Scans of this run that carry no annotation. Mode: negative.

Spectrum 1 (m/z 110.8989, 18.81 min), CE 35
98.4211 100
90.1060 98
56.5637 93
99.1313 86
55.0943 83
67.7607 83
87.1687 78
57.8138 77
88.7699 77
62.2321 73
60.1237 72

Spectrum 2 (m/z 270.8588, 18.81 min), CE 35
59.0134 100
108.0337 100
148.8096 100
138.1248 98
64.0527 82

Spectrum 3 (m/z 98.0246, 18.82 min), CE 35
59.9345 100
96.4485 99
56.4712 92
77.6901 88
86.9707 84

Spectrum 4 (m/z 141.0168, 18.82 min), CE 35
59.0135 100

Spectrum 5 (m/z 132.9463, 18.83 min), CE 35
59.0135 100
72.1279 18
77.5419 17
90.6009 17
51.8053 16

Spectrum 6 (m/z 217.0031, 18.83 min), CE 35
59.0135 100
174.9920 20
217.0023 8
64.9576 6
212.2700 6

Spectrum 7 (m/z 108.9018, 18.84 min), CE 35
52.0564 100
66.9711 99
82.8879 99
103.0543 98

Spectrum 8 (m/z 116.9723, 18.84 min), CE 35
59.0133 100
73.0291 41
88.6477 35
79.5350 33
56.7687 31
62.8791 31
113.8831 31
67.6909 30
51.1440 30

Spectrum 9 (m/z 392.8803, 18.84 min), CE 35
59.0134 100
156.9906 38
380.7684 29
312.2153 28
69.8943 28
380.9237 26
353.9986 26
158.8519 24
50.9949 24

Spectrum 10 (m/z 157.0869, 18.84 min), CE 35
59.0135 100

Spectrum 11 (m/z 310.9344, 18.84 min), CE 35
59.0134 100
151.0851 35
150.0081 33
211.1685 31
142.0429 30
216.1341 26
104.0457 26
82.9568 25
98.0711 25
113.1433 24

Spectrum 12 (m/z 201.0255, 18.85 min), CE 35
59.0135 100
173.5541 19
98.8016 14
74.2203 13
161.6652 13
171.5542 12
168.4973 12
104.8633 12
113.4051 12
96.1397 12
55.0351 12
65.5119 12
72.7845 12

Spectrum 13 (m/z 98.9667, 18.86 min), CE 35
60.9926 100
94.4226 24

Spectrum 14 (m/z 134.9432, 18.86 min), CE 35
59.0134 100
57.6067 95
67.7942 91
65.2967 89
108.8210 84
55.7878 76
69.2917 74
62.1747 74
59.8659 73
58.0789 72
78.6152 72
53.1354 65

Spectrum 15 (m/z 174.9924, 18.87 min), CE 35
59.0135 100
65.9324 18
51.9200 16
151.8238 16

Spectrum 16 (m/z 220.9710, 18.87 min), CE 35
59.0134 100
166.9832 64
97.9878 43
109.0312 41
83.0636 41

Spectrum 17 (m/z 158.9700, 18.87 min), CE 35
59.0135 100
60.0167 4
61.0177 3

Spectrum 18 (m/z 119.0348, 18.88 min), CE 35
59.0135 100

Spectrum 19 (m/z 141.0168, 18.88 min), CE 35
59.0135 100

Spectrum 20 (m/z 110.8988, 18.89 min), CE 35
86.9469 100
98.0623 92
85.0412 90

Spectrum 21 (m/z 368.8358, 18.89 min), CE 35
65.9430 100
116.9720 98
164.1832 91
59.0132 90
105.9068 86
124.1405 82

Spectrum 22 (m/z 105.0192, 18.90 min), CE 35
59.0135 100

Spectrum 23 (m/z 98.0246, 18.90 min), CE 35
62.3187 100
69.4652 98
93.3119 91

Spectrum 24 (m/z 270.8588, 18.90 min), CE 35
59.0134 100
68.0299 82
120.1020 77
166.0336 73

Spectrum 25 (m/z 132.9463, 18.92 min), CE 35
59.0136 100
55.1377 20
74.0626 17
59.4630 17
63.7545 16
65.7071 16
62.8197 16
60.7009 15
52.4477 15
57.6140 15
90.4750 14

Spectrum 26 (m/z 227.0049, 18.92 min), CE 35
59.0135 100
166.9835 21
148.9727 16
148.8774 4

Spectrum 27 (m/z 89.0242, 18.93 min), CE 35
89.0239 100
57.1859 52

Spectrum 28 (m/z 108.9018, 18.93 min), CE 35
63.4552 100
98.5963 98
56.4358 93
67.3067 91
82.3682 89
101.4445 88
89.2749 87
83.5213 80
77.6273 74

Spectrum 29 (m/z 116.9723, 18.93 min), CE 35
59.0134 100
99.9253 43
73.0289 35
62.9035 30
79.0498 29

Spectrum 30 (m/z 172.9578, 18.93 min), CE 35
154.9466 100
122.5179 42
113.7603 36
155.6157 36
56.2874 35
160.5176 35
68.1560 35
57.4024 34
73.2809 33
79.2168 32
66.4869 32

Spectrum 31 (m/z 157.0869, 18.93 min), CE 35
59.0135 100

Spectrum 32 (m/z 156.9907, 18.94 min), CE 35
59.0135 100

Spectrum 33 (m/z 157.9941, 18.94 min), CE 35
59.0135 100
60.0168 26

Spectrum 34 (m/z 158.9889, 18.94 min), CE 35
59.0135 100
61.0177 4

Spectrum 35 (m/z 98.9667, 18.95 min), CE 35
60.9925 100
59.0134 31
91.5980 31
55.2143 31
51.7222 23

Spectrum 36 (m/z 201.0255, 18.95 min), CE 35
59.0135 100
173.5547 32
57.7605 17
167.9288 16
78.6012 15
62.3418 14
98.1066 14
92.2645 14

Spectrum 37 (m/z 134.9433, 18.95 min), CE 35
59.0133 100
68.0906 56
97.9262 54

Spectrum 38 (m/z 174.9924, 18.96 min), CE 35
59.0134 100
127.1175 31
147.8670 26
95.9967 24
51.0790 23

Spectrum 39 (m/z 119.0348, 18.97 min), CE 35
59.0135 100

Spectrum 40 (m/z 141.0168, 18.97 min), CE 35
59.0135 100

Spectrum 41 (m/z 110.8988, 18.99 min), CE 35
60.2144 100
103.6595 98
77.2630 95

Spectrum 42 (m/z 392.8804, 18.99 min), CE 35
59.0134 100
150.0006 29
269.2305 27
344.7641 26
184.8658 25
71.0301 24
105.0118 23
197.2345 23
153.0004 22
67.9701 21
153.1450 21
53.8951 18

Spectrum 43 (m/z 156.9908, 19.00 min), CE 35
59.0135 100

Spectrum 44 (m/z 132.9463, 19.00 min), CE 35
59.0135 100
76.7921 23
99.2408 22
50.2987 20
86.3892 20
95.6548 19
79.5471 19

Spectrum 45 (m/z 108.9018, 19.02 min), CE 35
69.0588 100
51.7114 90
89.8028 86
75.6832 81
102.6269 80
59.1912 80
53.1616 79
62.2927 76
56.3075 73

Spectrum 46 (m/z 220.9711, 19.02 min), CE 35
59.0134 100
166.9837 52
75.0439 51
145.9413 48
65.0861 47

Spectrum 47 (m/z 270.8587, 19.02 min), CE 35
59.0133 100
224.8478 64
73.9792 61
249.9452 60
69.0388 57

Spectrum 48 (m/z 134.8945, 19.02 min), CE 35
59.0135 100
134.8941 95

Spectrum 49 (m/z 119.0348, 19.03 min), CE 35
59.0135 100

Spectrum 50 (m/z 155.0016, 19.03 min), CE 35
59.0135 100

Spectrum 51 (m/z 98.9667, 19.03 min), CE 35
60.9928 100
64.0838 16
71.1043 16
50.0036 15

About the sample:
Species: Vibrio cholerae
MS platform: Thermo Fusion Orbitrap
Study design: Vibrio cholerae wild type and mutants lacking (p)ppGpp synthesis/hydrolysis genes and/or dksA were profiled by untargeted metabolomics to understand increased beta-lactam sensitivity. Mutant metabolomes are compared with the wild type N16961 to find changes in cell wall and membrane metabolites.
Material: bacterial cells
Strain: N16961 background
Method: hilic neg
Sample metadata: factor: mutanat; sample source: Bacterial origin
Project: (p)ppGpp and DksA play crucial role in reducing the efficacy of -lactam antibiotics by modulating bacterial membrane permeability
